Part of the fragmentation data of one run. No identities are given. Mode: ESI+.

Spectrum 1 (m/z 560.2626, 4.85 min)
MZ|Rel. Int.
560.2617|100
150.0051|9
555.2490|7
524.2377|6
558.2441|5
111.0779|4
516.1801|4
271.1979|4
462.2733|4
538.1592|4

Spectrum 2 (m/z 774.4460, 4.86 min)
MZ|Rel. Int.
480.2723|100
462.2666|94
498.2862|65
516.2952|53
463.2646|39
499.2827|37
481.2778|23
517.3067|19
464.2752|17
518.3077|16

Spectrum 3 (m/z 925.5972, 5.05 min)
MZ|Rel. Int.
922.0129|100
923.0117|41
498.2938|15
480.2729|13
120.0833|9
462.2674|8
86.0972|6
464.2844|6
84.0486|5
463.2589|5

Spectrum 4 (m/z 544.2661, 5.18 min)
MZ|Rel. Int.
544.2665|100
134.9992|10
297.1705|8
121.0667|7
369.1237|7
140.0669|7
293.0941|6
92.0387|6
301.1836|6

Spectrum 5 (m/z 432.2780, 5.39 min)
MZ|Rel. Int.
432.2794|100
281.1768|7
183.1241|6
113.0612|6
185.1292|6
215.1634|5
188.1578|5
209.0907|5
135.0842|5
419.2234|5

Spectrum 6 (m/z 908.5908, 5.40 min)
MZ|Rel. Int.
464.2815|100
482.2982|28
500.3070|25
465.2887|19
483.2834|16
501.3028|12
480.1733|12
480.2785|11
228.1296|10
191.1176|9

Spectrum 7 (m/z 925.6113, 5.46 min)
MZ|Rel. Int.
922.0170|100
923.0023|31
464.2802|15
136.0729|9
482.2775|8
924.0190|7
251.1168|7
217.0812|7
120.0837|7
129.1025|6

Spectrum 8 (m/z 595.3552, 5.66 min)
MZ|Rel. Int.
180.1015|100
464.2780|20
337.2509|16
188.0700|15
181.1030|11
227.1423|11
303.1693|11
288.1220|8
470.2720|7
338.2535|7

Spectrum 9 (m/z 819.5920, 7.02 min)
MZ|Rel. Int.
184.0730|100
185.0784|11
369.2098|7
153.0946|6
819.5907|6
135.0046|6
351.2106|6
443.1033|6
635.8665|6
146.9802|6

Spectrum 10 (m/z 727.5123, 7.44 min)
MZ|Rel. Int.
375.2491|100
184.0735|36
376.2548|26
377.2513|3
377.2756|2
363.2844|2
135.0083|2
91.0527|2
125.0037|2

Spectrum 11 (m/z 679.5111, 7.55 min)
MZ|Rel. Int.
351.2513|100
184.0737|24
352.2565|10
135.0065|6
349.1570|5
337.2633|4
275.0996|4
483.1959|4
200.9619|4
139.0345|4

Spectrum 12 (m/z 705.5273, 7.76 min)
MZ|Rel. Int.
184.0729|100
377.2660|78
351.2478|53
378.2671|20
352.2509|9
185.0780|7
353.1524|4
203.1326|3
379.2733|3
284.0984|2

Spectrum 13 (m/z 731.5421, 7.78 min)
MZ|Rel. Int.
377.2638|100
184.0725|35
378.2671|25
379.2698|3
376.3170|2
185.0729|2

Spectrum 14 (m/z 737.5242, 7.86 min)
MZ|Rel. Int.
378.2674|100
263.2336|75
379.2686|71
377.2650|69
411.1984|43
380.2738|36
245.2281|24
337.2708|22
184.0712|21
413.2009|18

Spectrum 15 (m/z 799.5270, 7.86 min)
MZ|Rel. Int.
377.2634|100
184.0729|31
378.2679|23
411.1985|5
399.2393|4
379.2689|4
378.2191|3
185.0819|3
445.2503|2
263.2277|2

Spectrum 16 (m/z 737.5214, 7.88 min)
MZ|Rel. Int.
379.2742|100
378.2658|99
377.2664|82
411.1995|52
263.2353|48
184.0731|38
380.2741|23
383.2446|21
245.2272|20
264.2405|19

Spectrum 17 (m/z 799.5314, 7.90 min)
MZ|Rel. Int.
184.0742|100
377.2625|60
378.2632|25
185.0779|13
135.0020|11
162.1126|8
193.0932|8
235.1553|7
375.2057|6
215.1478|6

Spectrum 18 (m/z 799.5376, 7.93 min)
MZ|Rel. Int.
377.2621|100
184.0737|78
378.2640|17
90.9788|6
185.0656|5
447.3020|4
441.1980|4
380.2113|4
387.2814|4
379.2663|3

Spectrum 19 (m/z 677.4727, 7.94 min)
MZ|Rel. Int.
323.1949|100
184.0717|64
324.1951|15
323.1497|10
377.2652|10
347.1763|6
157.0787|6
389.2971|5
241.1317|5
195.0978|4

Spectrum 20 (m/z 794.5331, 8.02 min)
MZ|Rel. Int.
184.0720|100
735.4582|28
611.4604|24
794.5409|19
86.1001|7
736.4354|7
185.0721|6
191.1306|5
611.4153|5
86.0915|5

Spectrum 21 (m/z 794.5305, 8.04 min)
MZ|Rel. Int.
184.0727|100
611.4634|18
735.4546|17
612.4681|9
736.4677|7
794.5394|7
605.5495|6
738.4739|4
185.0798|4
737.4548|4

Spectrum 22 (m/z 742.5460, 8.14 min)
MZ|Rel. Int.
184.0722|100
603.5341|17
146.9826|16
86.0992|8
306.2752|8
87.0453|7
145.9989|7
742.5495|6
192.1250|6
196.1124|5

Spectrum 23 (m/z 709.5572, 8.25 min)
MZ|Rel. Int.
353.2645|100
379.2769|66
354.2672|27
184.0723|22
380.2802|16
185.0777|7
377.2583|6
355.2723|4
353.1967|3
135.1211|2

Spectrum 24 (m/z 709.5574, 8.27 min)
MZ|Rel. Int.
353.2634|100
379.2796|81
354.2658|26
380.2841|21
184.0737|14
381.2941|6
355.2713|3
349.2010|2
185.0777|2
353.1451|2

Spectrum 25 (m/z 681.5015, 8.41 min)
MZ|Rel. Int.
325.2088|100
326.2100|21
184.0706|14
325.1658|6
133.9866|4
185.0717|4
679.3383|4
133.0862|4
192.0620|3
212.0995|3

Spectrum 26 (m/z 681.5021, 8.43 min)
MZ|Rel. Int.
325.2101|100
326.2119|21
184.0738|19
379.2763|10
323.1435|7
194.0899|5
325.1172|4
279.1802|4
327.2180|4
219.1760|4

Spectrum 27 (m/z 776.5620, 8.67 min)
MZ|Rel. Int.
184.0727|100
385.2738|15
177.1107|11
191.1344|9
133.0867|8
164.0083|7
731.4874|6
135.0035|6
195.1179|6
86.0934|5

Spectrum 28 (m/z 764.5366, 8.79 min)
MZ|Rel. Int.
184.0724|100
623.5054|12
337.2725|12
624.5053|9
146.9837|5
185.0739|4
625.5105|3
338.2759|3
705.4816|3
129.0940|3

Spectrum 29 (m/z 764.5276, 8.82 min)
MZ|Rel. Int.
184.0727|100
623.5035|20
146.9817|10
337.2735|8
185.0734|6
624.5014|6
705.4730|6
147.1024|4
133.0968|3
95.0862|3

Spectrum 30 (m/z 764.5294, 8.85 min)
MZ|Rel. Int.
184.0721|100
623.5020|25
146.9837|14
705.4739|11
624.5087|6
185.0784|5
625.5044|5
337.2743|4
709.4716|4
133.0856|3

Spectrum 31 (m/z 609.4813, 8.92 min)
MZ|Rel. Int.
327.2273|100
328.2299|16
283.2601|11
184.0718|9
329.2262|7
193.1203|5
149.0979|5
177.1329|5
263.1445|5
395.1982|5

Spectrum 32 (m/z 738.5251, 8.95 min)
MZ|Rel. Int.
184.0719|100
146.9810|33
381.2942|16
597.4960|14
213.1063|13
681.4949|11
133.0852|11
598.4802|11
147.1009|8
535.5051|8

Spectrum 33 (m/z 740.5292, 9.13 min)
MZ|Rel. Int.
184.0732|100
599.5052|23
146.9813|17
603.5357|14
600.5027|11
133.0861|10
117.0932|9
177.1120|9
597.4933|9
147.1025|7

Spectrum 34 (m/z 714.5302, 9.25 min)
MZ|Rel. Int.
184.0721|100
177.1105|15
147.1004|10
123.0410|8
89.0595|8
577.5242|7
257.1326|7
573.4781|7
133.0880|6
574.4901|6

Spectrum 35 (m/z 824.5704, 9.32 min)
MZ|Rel. Int.
184.0724|100
191.1262|26
133.0854|18
213.1127|17
147.0993|11
765.4982|11
177.1105|11
199.0980|9
822.5952|8
271.1539|8

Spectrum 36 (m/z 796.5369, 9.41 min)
MZ|Rel. Int.
184.0734|100
133.0857|13
89.0610|11
191.1262|7
177.1083|7
613.4877|6
206.1542|5
213.1085|5
794.5686|4
103.0763|4

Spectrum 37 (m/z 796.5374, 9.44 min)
MZ|Rel. Int.
184.0728|100
191.1285|10
796.5256|10
133.0851|10
177.1120|9
185.0729|7
89.0614|7
205.1415|7
794.5977|6
103.0759|6

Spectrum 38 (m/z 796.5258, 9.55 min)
MZ|Rel. Int.
184.0735|100
133.0888|12
185.0745|10
213.1044|9
145.1215|6
177.1144|6
735.4675|6
205.1467|6
327.1488|5
243.1152|5

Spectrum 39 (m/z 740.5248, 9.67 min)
MZ|Rel. Int.
184.0730|100
599.5137|13
681.4979|11
281.1313|10
146.9839|9
600.5175|8
603.5298|7
288.1888|7
213.0991|6
146.9578|6

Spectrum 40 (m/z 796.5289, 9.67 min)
MZ|Rel. Int.
184.0725|100
191.1281|17
796.5314|15
164.0070|11
337.1630|11
651.5299|10
147.0972|8
339.1715|8
177.1125|8
205.1422|7

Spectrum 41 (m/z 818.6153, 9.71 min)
MZ|Rel. Int.
481.2804|100
184.0725|71
482.2848|27
483.2917|6
360.3226|6
185.0788|6
361.3204|4
133.0907|4
177.1097|4
191.1278|3

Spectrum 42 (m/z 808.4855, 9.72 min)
MZ|Rel. Int.
184.0722|100
671.4942|16
808.4839|16
164.0108|11
146.9822|11
147.0998|9
120.9657|6
89.0600|6
185.0788|6
177.1140|6

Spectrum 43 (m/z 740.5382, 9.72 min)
MZ|Rel. Int.
184.0705|100
147.1001|21
133.0868|18
682.4911|16
599.4952|15
146.9832|12
185.0712|10
417.2408|10
233.1702|10
207.1015|10

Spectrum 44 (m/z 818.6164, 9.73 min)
MZ|Rel. Int.
184.0726|100
481.2837|86
482.2870|28
133.0860|11
185.0757|11
483.2874|9
747.5113|6
164.0104|6
203.1654|5
89.0600|4

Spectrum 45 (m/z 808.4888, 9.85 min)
MZ|Rel. Int.
184.0732|100
146.9812|21
769.4792|17
671.4989|16
808.4836|16
164.0057|14
185.0722|11
623.5082|10
747.5012|7
487.2120|5

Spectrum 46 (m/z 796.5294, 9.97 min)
MZ|Rel. Int.
184.0718|100
796.5203|33
133.0863|16
725.5656|13
86.0990|12
193.1322|11
652.5165|9
195.0960|9
181.0840|9
213.1123|8

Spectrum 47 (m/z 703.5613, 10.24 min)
MZ|Rel. Int.
184.0720|100
339.2870|34
226.9502|12
340.2966|10
185.0775|9
313.2747|6
158.9621|5
134.9988|5
279.2606|4
270.9753|3

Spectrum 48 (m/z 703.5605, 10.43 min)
MZ|Rel. Int.
184.0731|100
339.2920|25
226.9523|13
364.2653|9
203.1593|8
362.9254|8
181.0885|7
265.2701|6
135.0066|5
132.9852|5

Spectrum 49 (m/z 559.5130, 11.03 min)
MZ|Rel. Int.
559.5204|100
557.5016|18
216.9180|10
557.4366|9
351.1823|8
387.0998|7
179.1068|7
173.0187|6
388.3026|6
253.1394|6

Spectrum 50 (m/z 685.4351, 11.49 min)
MZ|Rel. Int.
685.4378|100
137.0573|15
135.0016|10
138.0599|10
311.1399|7
383.1557|7
176.0666|7
323.1358|6
132.9858|6
337.1626|6

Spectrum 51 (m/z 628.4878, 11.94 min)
MZ|Rel. Int.
560.5007|100
561.5054|26
295.1484|11
137.0571|9
221.1129|7
189.0481|6
197.0785|6
424.0660|6
118.0849|6
387.2027|6

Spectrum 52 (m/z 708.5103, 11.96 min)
MZ|Rel. Int.
551.3248|100
607.3875|92
663.4474|72
495.2659|55
608.3952|37
664.4617|29
639.4992|23
552.3265|22
609.3874|20
496.2673|18

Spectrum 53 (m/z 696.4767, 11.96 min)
MZ|Rel. Int.
560.4974|100
561.5022|44
123.0420|14
562.4996|10
339.1313|8
237.1062|7
177.0937|6
279.1600|6
249.1842|6
209.1263|6

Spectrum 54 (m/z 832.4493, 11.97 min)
MZ|Rel. Int.
226.9509|100
158.9646|21
560.4995|11
293.1427|6
649.5175|6
351.1786|5
295.1110|5
395.3109|5
652.6165|4
294.9396|4

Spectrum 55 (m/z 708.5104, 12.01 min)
MZ|Rel. Int.
607.3864|100
551.3254|95
663.4482|84
495.2636|77
664.4589|46
608.3925|34
496.2686|31
552.3265|28
439.2047|10
609.3925|9

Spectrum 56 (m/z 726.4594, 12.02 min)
MZ|Rel. Int.
685.4329|100
686.4374|45
687.4426|10

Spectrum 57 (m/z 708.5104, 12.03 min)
MZ|Rel. Int.
551.3260|100
607.3898|82
663.4522|77
495.2628|52
608.3923|42
664.4587|39
552.3335|36
496.2667|26
553.3286|10
609.4069|9

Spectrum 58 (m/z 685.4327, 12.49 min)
MZ|Rel. Int.
685.4331|100
615.4903|43
616.5042|16
210.0834|7
166.1031|5
251.1914|5
381.2082|5
293.1305|5
616.5818|5
132.9911|4

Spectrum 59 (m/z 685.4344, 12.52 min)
MZ|Rel. Int.
685.4293|100
615.4938|46
616.4941|14
135.0025|7
683.4171|6
191.0208|5
617.5016|5
123.0393|3
186.9559|3
253.1335|3

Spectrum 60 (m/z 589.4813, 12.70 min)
MZ|Rel. Int.
587.5468|100
589.4767|52
135.0018|29
587.4947|17
209.0768|16
237.1070|16
587.4302|15
315.0019|14
176.0698|14
132.0994|13

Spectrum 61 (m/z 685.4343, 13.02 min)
MZ|Rel. Int.
685.4289|100
615.5048|8
354.9886|7
181.0809|7
309.1345|7
311.1495|7
320.1096|6
132.1049|6
343.2137|6
201.0550|6

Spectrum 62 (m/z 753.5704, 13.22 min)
MZ|Rel. Int.
184.0734|100
361.2735|11
146.9806|10
185.0798|10
386.2761|6
392.2909|6
226.9493|6
693.4357|5
570.5193|5
200.9529|5

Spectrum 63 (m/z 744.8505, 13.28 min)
MZ|Rel. Int.
200.9515|100
336.9279|58
226.9498|39
184.0740|36
404.9165|34
158.9654|24
472.9008|15
582.8864|13
90.9776|11
123.0444|8

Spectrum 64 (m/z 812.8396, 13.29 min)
MZ|Rel. Int.
184.0746|100
226.9497|57
540.8833|35
810.6137|24
810.5078|22
336.9298|22
472.8948|22
404.9134|21
430.9157|20
608.8806|19

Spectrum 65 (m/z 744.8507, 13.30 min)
MZ|Rel. Int.
200.9540|100
336.9263|64
226.9505|35
184.0725|25
404.9155|19
158.9677|14
472.8958|9
337.9233|9
270.9790|8
540.8809|6

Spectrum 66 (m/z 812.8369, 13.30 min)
MZ|Rel. Int.
184.0728|100
404.9167|18
336.9270|18
200.9523|16
226.9529|10
207.9957|9
146.9824|9
810.5215|7
472.9013|7
540.8912|5

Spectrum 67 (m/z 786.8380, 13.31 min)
MZ|Rel. Int.
184.0720|100
378.9145|35
446.9031|22
310.9286|16
164.0077|16
226.9488|16
200.9469|15
242.9427|14
158.9640|14
514.8934|13

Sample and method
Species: Mus musculus
MS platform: maXis 4G
Sample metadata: material: gallbladder; treatment: glycocholic acid gavage; extract: methanol-water (7:3)
Title: Bile acids gavage experiment
MassIVE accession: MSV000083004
